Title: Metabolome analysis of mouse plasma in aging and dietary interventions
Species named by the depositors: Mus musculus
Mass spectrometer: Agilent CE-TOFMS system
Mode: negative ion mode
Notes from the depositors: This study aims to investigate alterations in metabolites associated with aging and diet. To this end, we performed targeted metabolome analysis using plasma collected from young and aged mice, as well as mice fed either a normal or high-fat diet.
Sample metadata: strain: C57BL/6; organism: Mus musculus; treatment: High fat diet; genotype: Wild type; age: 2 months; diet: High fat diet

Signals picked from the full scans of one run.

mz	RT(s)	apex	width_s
61.760	770	1.5e3	7
120.638	771	3.2e3	5
60.871	771	2.6e3	9
118.856	771	1.6e3	6
666.025	771	1.5e3	107
77.996	772	4.4e3	377
92.224	772	4.4e3	5
134.047	772	2.4e3	9
210.026	772	1.6e3	3
94.991	772	2.1e3	54
123.989	772	1.9e3	7
92.587	772	1.7e3	9
61.554	773	1.6e3	8
92.302	774	3.3e3	7
61.112	774	2.8e3	7
61.819	774	1.4e3	7
60.554	776	3.7e3	5
122.046	776	2.7e3	10
118.653	776	1.7e3	8
92.313	777	3.4e3	9
60.949	777	2.4e3	4
152.059	777	1.6e3	28
92.190	778	4.7e3	8
150.048	778	1.8e3	136
60.708	779	3.1e3	5
58.731	780	4.2e3	5
187.100	780	2.7e3	3
61.664	780	1.5e3	5
121.714	780	1.5e3	5
77.022	780	1.4e3	7
118.173	780	2.0e3	5
123.993	780	2.0e3	17
60.781	781	3.0e3	7
124.035	781	2.3e3	25
121.817	781	1.4e3	5
194.988	782	2.3e3	4
66.001	782	1.4e3	17
92.336	782	3.1e3	9
134.043	782	2.9e3	23
61.317	782	2.1e3	5
